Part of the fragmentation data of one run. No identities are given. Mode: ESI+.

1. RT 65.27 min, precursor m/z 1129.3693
strong (>30%): 431.178 445.201 1053.374 1085.678
medium (5-30%): 266.047 281.072 355.148 524.351 593.607 648.495 833.623 972.604 1067.337 1071.649 1073.640 1084.805 1092.067 1113.267

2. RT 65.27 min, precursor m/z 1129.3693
strong (>30%): 1052.290 1083.816 1084.700
medium (5-30%): 341.088 355.104 502.311 526.276 641.668 861.914 995.448 1029.650 1047.109 1051.573 1066.403 1068.971 1076.121 1093.027 1112.052

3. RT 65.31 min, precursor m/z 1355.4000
strong (>30%): 481.447 1293.026 1297.439 1319.019
medium (5-30%): 1169.078

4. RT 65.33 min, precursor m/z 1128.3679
strong (>30%): 1051.281 1083.629 1110.046 1111.153
medium (5-30%): 340.993 355.123 429.115 501.521 503.173 871.832 892.297 1040.176 1068.237 1068.987 1070.179 1071.780 1082.121 1084.639

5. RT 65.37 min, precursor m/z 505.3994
strong (>30%): 281.029 282.004 283.019 417.059
medium (5-30%): 221.074 223.151 283.945 341.034 343.012 415.105 418.117 445.307 447.201 460.117 469.572 486.848 488.485 489.129

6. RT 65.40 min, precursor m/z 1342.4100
strong (>30%): 294.935 357.104 372.873 431.219 508.133 627.029 800.116 923.986 1026.814 1050.318 1061.819 1258.209 1279.563 1282.675 1295.241 1306.483 1324.179 1325.285

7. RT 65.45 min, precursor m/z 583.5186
strong (>30%): 267.225 285.218 327.281 523.483
medium (5-30%): 175.145 213.225 269.289 285.941 309.347 341.238 502.474 520.435 525.483 538.512 539.427 565.503 566.502 574.364

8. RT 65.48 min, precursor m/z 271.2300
strong (>30%): 94.064 177.128 214.138 215.131 229.213
medium (5-30%): 93.129 160.121 174.091 175.084 176.083 178.108 179.195 189.093 190.161 191.109 200.140 201.095 228.207

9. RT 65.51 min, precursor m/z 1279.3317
strong (>30%): 341.011 355.099 371.134 372.082 429.187 430.052 431.093 445.143 447.296
medium (5-30%): 357.067 500.702 519.167 520.096 669.469 914.596 1059.864 1079.974 1243.971

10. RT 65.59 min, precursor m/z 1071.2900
strong (>30%): 237.031
medium (5-30%): 237.976 267.037 280.998 311.114 312.117 341.091 355.149 356.105 371.048 372.143 429.138 430.161 445.065 459.083 460.242 682.265 756.210

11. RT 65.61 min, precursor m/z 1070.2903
strong (>30%): 237.025
medium (5-30%): 281.084 311.036 341.088 355.144 371.066 385.202 429.163 445.192 459.169 503.187 533.296 607.249 681.264
weak (<5%): 519.181 755.315 1038.267 1052.901

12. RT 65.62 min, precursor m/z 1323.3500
strong (>30%): 429.084 699.807 757.970 853.072 873.077 906.519 1056.087 1263.086 1264.991 1267.231 1294.330 1306.286 1308.394
medium (5-30%): 562.492 896.948 963.590 1244.486 1304.999

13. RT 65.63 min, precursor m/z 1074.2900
strong (>30%): 237.079 238.079 239.076
medium (5-30%): 223.063 240.079
weak (<5%): 195.242 195.829 224.063 225.042 225.057 234.814 299.060 384.787 420.776 642.129 660.169

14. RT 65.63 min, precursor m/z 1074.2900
strong (>30%): 236.994 238.005 239.087
medium (5-30%): 311.117 312.267 313.178 355.101 356.088 357.172 371.127 372.113 373.182 387.144 430.234 447.213 460.225 608.313 1042.337

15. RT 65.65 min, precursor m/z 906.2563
strong (>30%): 149.045 221.084 225.043 239.095 281.051 285.010 299.062 341.018 355.070 359.029 429.089
medium (5-30%): 167.055 266.999 344.976 400.985 415.037 418.995
weak (<5%): 475.004

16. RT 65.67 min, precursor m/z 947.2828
strong (>30%): 601.637 619.583 663.446 775.639 862.710 883.749 887.150 889.695 910.860 928.756 929.706
medium (5-30%): 327.282 589.672 617.606 647.532 756.875 873.056 904.549

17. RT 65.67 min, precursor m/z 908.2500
strong (>30%): 149.045 221.084 225.043 239.095 281.051 285.010 299.062 341.018 355.070 356.070 357.068 359.028 360.029 361.026
medium (5-30%): 342.018 343.016 429.088 431.087

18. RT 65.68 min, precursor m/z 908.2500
strong (>30%): 355.041 357.041 429.075 430.054 431.041
medium (5-30%): 266.943 280.974 281.993 282.987 340.974 341.984 342.972 356.046 503.058 504.097 505.061 891.158
weak (<5%): 220.993

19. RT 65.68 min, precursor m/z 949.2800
strong (>30%): 311.161 864.661 885.919 931.117 932.050
medium (5-30%): 419.305 615.514 622.085 713.728 755.948 772.622 809.778 810.671 825.914 865.531 889.928 890.634 891.859

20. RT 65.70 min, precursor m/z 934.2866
strong (>30%): 355.137 429.056 579.571 605.517 633.641 871.796 874.542 915.731 916.622
medium (5-30%): 303.967 341.159 823.750 849.779 870.766 889.158 898.681 899.858 917.456

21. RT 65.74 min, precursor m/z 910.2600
strong (>30%): 149.045 221.084 222.084 225.043 285.010 287.007 299.062 301.059 343.016 359.029 360.029 361.026
medium (5-30%): 223.081 239.094 281.051 286.009 341.017 357.068

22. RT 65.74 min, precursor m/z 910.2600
strong (>30%): 357.117 429.109 430.128 431.124 432.118 433.082
medium (5-30%): 281.028 283.045 341.066 342.050 343.021 344.129 355.100 356.102 358.115 359.109 505.126 893.261

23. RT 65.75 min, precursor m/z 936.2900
strong (>30%): 306.911 917.620 918.692
medium (5-30%): 290.043 306.005 343.001 370.939 431.228 550.711 617.604 633.737 634.773 796.769 833.620 834.854 876.645 899.704 900.725

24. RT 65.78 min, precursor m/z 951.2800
strong (>30%): 369.049 766.456 789.316 811.707 932.989
medium (5-30%): 282.073 335.232 356.046 549.942 565.510 720.728 804.674 845.934 897.008 915.715 934.063

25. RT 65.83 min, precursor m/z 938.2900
strong (>30%): 306.029 656.264 902.725 919.711 920.613
medium (5-30%): 306.901 343.175 531.581 647.782 681.526 682.547 761.636 776.801 820.751 875.051 880.817 882.624 921.214

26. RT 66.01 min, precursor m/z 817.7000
strong (>30%): 183.964
medium (5-30%): 184.928 185.954 798.776 799.719 817.697

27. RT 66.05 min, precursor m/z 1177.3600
strong (>30%): 237.079 238.079
medium (5-30%): 163.060 223.063 239.075 311.099
weak (<5%): 149.045 221.084 224.063 225.044 312.099

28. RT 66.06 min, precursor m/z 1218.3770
strong (>30%): 355.221 445.207 1189.108 1200.189
medium (5-30%): 341.073 371.139 429.105 519.255 667.762 807.688 811.019 899.971 905.745 980.967 1037.214 1141.092 1201.125 1202.067

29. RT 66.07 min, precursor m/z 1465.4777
strong (>30%): 735.854 778.531 876.589 891.681 901.285 1099.926 1196.317 1208.075 1406.630
medium (5-30%): 874.417 1096.215 1212.281 1226.442 1419.473

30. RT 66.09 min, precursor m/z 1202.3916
strong (>30%): 1126.243
medium (5-30%): 551.462 739.432 904.429 1004.138 1073.183 1185.195 1186.111
weak (<5%): 355.217 576.554 806.866 834.493 895.858 949.945 967.136 1104.059 1127.292 1168.030

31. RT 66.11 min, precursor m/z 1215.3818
strong (>30%): 444.440 836.056 1157.861 1197.009 1198.203
medium (5-30%): 700.154 773.742 775.231 793.780 903.652 904.992 952.983 1012.752 1036.598 1057.008 1153.326 1155.063 1199.219

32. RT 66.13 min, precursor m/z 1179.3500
strong (>30%): 237.079 238.080 239.076
medium (5-30%): 163.060 223.064 240.078 311.098
weak (<5%): 149.044 181.071 224.065 225.046 281.051 312.099 313.096

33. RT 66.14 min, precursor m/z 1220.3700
strong (>30%): 371.207 881.736 954.818 967.602 1159.939 1189.199 1190.255 1202.304 1204.821
medium (5-30%): 429.237 779.778 799.223 849.310 907.863 1079.813 1090.486 1158.410 1177.897

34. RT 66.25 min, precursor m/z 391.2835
strong (>30%): 113.100 148.958 279.159
medium (5-30%): 166.979 261.075 373.342
weak (<5%): 259.874

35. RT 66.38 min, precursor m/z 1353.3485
strong (>30%): 341.124 355.089 356.124 371.117 429.062 430.102 445.161
medium (5-30%): 281.046 298.994 324.960 342.203 372.146 415.171 446.095 503.089 1072.986 1206.229 1295.830

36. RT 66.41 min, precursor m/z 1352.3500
strong (>30%): 341.096 355.160 371.107 429.088 445.092 503.151
medium (5-30%): 281.084 325.020 327.128 415.082 447.257 519.213 577.229 1037.409
weak (<5%): 341.787 428.192 444.429 1169.522

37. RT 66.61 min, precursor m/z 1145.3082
strong (>30%): 237.079
medium (5-30%): 223.064 238.080 239.076 311.097
weak (<5%): 163.061 355.070

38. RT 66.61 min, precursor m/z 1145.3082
strong (>30%): 237.012 238.031 355.007
medium (5-30%): 239.016 311.029 313.161 343.205 356.062 371.151 372.084 385.244 429.114 431.178 445.095 608.197 609.394 683.254 1114.124

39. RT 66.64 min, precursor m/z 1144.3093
strong (>30%): 236.987 311.158
medium (5-30%): 238.002 281.031 312.117 341.041 355.046 371.115 372.184 385.050 429.181 430.166 445.111 459.157 608.249 682.278 830.347 1113.373

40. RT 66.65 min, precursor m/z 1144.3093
strong (>30%): 236.998 311.018 355.037
medium (5-30%): 267.026 281.060 324.992 341.049 371.078 385.048 429.047 445.113 459.051 503.138 533.215 607.185 681.235 755.258 829.263

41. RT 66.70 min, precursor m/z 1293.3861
strong (>30%): 282.086 341.049 342.995 355.048 356.146 371.082 372.198 429.097 445.180 446.115 503.323 970.957 1011.126 1231.596 1233.107 1234.087 1237.208 1275.939

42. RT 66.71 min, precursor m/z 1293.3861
strong (>30%): 342.049 355.132 356.131 371.166 372.133 429.152 430.191 1176.186 1204.851 1275.344 1276.201
medium (5-30%): 281.187 325.815 338.179 621.493 874.241 1201.445 1243.934

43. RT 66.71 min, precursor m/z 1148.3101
strong (>30%): 237.079 238.079 239.076
medium (5-30%): 223.063 240.077
weak (<5%): 149.045 224.063 225.059 272.067 285.013 305.704 365.068 728.910

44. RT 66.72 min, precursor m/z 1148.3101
strong (>30%): 237.084 238.150 239.062 311.155 355.078
medium (5-30%): 240.049 283.090 313.036 343.083 356.158 357.198 371.131 385.403 430.267 431.057 446.085 461.194 1103.269

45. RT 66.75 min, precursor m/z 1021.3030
strong (>30%): 421.110 691.563 840.833 847.795 946.734 964.048 977.008 1004.260 1005.105
medium (5-30%): 547.466 593.708 740.692 798.440 838.800 839.864 886.195 895.104 915.985

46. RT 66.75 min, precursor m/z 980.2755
strong (>30%): 149.045 221.084 225.043 239.095 281.051 285.009 299.061 341.018 355.070 359.028 415.037
medium (5-30%): 147.065 167.055 326.965 344.976 400.985 418.996 429.088

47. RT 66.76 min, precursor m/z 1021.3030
strong (>30%): 944.842 1002.882 1003.711
medium (5-30%): 601.315 632.769 641.831 660.626 821.002 823.897 838.677 839.708 845.481 945.828 957.542 961.787 964.077 964.799 1013.383

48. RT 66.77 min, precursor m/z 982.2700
strong (>30%): 149.045 221.084 225.043 239.095 281.051 285.009 299.062 341.018 355.070 356.070 357.068 359.028 360.029 361.026
medium (5-30%): 300.062 301.059 342.018 415.037

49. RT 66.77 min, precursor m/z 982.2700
strong (>30%): 281.027 282.008 283.017 341.000 355.047 357.034 429.104 430.087 431.085 503.099 504.122 505.103
medium (5-30%): 221.053 266.957 341.969 342.972 356.027 965.176

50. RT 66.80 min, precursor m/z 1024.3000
strong (>30%): 281.088 371.008 429.259 519.075 593.188 741.411 742.789 839.909 864.000 902.758 924.059 965.950 980.289 1005.877
medium (5-30%): 533.149 575.724 802.679 868.165

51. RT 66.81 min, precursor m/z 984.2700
strong (>30%): 149.045 221.084 225.043 239.094 281.051 283.048 299.061 300.061 301.059 341.018 343.016 355.070 356.071 357.068 359.029 360.029 361.026
medium (5-30%): 222.085

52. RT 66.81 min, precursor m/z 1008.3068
strong (>30%): 281.005 429.129 948.853 989.949 991.009
medium (5-30%): 355.062 503.218 770.599 789.699 800.938 870.861 922.535 923.692 945.855 951.147 963.268 964.002 992.159

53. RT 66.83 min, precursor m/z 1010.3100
strong (>30%): 283.162 340.965 429.259 503.287 504.597 616.526 730.611 791.579 890.254 907.891 910.578 922.097 936.080 949.966 965.180 965.955 991.969 993.136

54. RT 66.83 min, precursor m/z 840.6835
strong (>30%): 780.682 781.673 795.651
medium (5-30%): 197.044 655.633 779.716 823.787
weak (<5%): 183.988 231.100 237.054 545.535 599.612 656.727 713.700 763.616 777.703 793.621 822.907

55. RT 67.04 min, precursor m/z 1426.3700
strong (>30%): 1367.484
medium (5-30%): 575.703 577.755 841.804 849.703 851.030 851.706 1141.972 1200.781 1281.186 1406.413 1409.166

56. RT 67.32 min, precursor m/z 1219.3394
strong (>30%): 237.079
medium (5-30%): 223.064 238.079 239.075
weak (<5%): 224.956 285.717 357.365 544.088 593.047 656.906 662.229 724.329 939.544 1066.126 1092.406 1163.141

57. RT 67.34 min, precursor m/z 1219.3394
strong (>30%): 281.045 311.075 312.212 355.071 356.133 371.125 385.175 429.066 430.181 431.148 503.188 609.314 681.199 683.335 905.408 1187.457 1188.380 1202.104

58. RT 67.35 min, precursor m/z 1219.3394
strong (>30%): 280.967 311.028 312.016 341.047 355.050 356.061 371.116 385.085 429.065 430.097 445.103 459.109 503.023 608.212 681.209 904.284 1186.101 1187.560

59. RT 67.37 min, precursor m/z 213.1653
strong (>30%): 157.066 171.089 195.092
medium (5-30%): 107.138 113.136 121.135 133.108 142.979 153.068 177.178 185.038 196.140
weak (<5%): 95.104 119.082 131.078 139.011 154.851 170.153

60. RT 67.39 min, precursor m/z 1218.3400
strong (>30%): 281.017 311.037 340.985 355.043 370.990 385.117 429.081 445.186 459.133 503.096 533.256 607.152 681.310 755.306 829.272 903.237 1200.079
medium (5-30%): 266.985

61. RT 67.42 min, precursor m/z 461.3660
strong (>30%): 99.089 141.048 155.058 289.120 303.061 307.166
medium (5-30%): 83.055 85.111 113.050 148.927 321.181 405.251 443.289
weak (<5%): 167.044 387.268 401.282 442.311 444.188

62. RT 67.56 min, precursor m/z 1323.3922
strong (>30%): 237.079
medium (5-30%): 128.901 225.042 238.080 239.081 305.118 495.263 572.739 776.226 814.721 860.652 986.753 1017.877 1260.602 1262.374 1262.948 1275.123 1298.536

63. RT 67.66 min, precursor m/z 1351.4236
strong (>30%): 1275.242 1334.548
medium (5-30%): 341.019 355.268 372.260 550.888 735.521 881.082 962.897 1039.535 1052.935 1145.823 1230.083 1293.824 1316.221 1318.244 1335.324 1338.332

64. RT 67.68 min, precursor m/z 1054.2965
strong (>30%): 149.045 221.084 225.043 239.095 281.051 285.010 299.062 341.018 355.070 359.028 415.037
medium (5-30%): 167.055 266.998 295.104 344.975 400.983 418.993 429.088

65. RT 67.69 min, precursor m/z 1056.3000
strong (>30%): 149.045 221.084 225.043 239.094 281.051 285.010 299.062 341.018 355.070 356.070 357.068 359.028
medium (5-30%): 167.055 222.084 282.052 300.063 360.029 415.037

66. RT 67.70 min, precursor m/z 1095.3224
strong (>30%): 448.156 520.414 810.018 812.292 923.961 955.840 1022.130 1036.965 1078.222 1078.836
medium (5-30%): 341.048 825.905 910.089 950.036 968.642 979.159 980.048 1049.874

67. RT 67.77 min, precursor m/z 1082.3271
strong (>30%): 354.986 429.221 430.290 771.884 836.694 928.859 1023.025 1065.074 1066.119
medium (5-30%): 267.026 372.178 423.311 489.155 545.238 919.728 939.010 952.957 964.947

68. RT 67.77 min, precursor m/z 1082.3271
strong (>30%): 355.094 428.898 503.178 974.156 1064.029 1065.080
medium (5-30%): 267.014 326.931 355.944 457.272 553.479 577.281 979.072 1007.889 1022.328 1037.382 1039.105 1047.080

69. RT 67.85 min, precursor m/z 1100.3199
strong (>30%): 267.053 281.062 282.056 355.270 415.047 502.923 773.487 794.052 796.863 882.888 930.818 941.872 1055.212
medium (5-30%): 265.088 607.926 1039.817 1042.020 1051.499

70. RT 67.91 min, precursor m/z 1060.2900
strong (>30%): 149.045 221.084 222.085 223.080 225.043 227.040 239.095 281.051 283.048 287.006 299.062 300.062 301.060 356.070 357.068 358.067 359.062 361.027

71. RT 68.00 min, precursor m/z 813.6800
strong (>30%): 184.004
medium (5-30%): 628.597 795.765
weak (<5%): 753.776 754.673

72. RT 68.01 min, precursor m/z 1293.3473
strong (>30%): 237.079
medium (5-30%): 128.889 223.062 238.080 239.076 390.092 478.899 932.675 1173.666 1244.219 1262.763
weak (<5%): 148.934 407.395 517.582 838.432 880.657 1139.371 1260.328

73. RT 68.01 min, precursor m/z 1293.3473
strong (>30%): 281.057 311.114 355.057 356.116 385.171 386.327 429.140 430.147 431.131 504.155 505.206 682.265 831.342 905.550 1261.335 1262.429 1276.294
medium (5-30%): 341.135

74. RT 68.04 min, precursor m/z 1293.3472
strong (>30%): 237.079
medium (5-30%): 96.058 129.960 153.828 168.890 168.912 180.805 238.079 245.171 412.472 561.676 600.739 634.569 932.737 1159.781 1243.917 1262.245 1262.551

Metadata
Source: Mus musculus
MS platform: LTQ Orbitrap Velos
Study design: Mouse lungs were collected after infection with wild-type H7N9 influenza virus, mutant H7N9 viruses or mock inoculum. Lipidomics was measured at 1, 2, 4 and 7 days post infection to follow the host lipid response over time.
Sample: material: lung; time: 2 days; method: lipidomics LC-MS/MS positive mode, LTQ Orbitrap Velos
Title: Mouse lung lipidome response to a wild type infectious clone of H7N9 Influenza virus and mutants
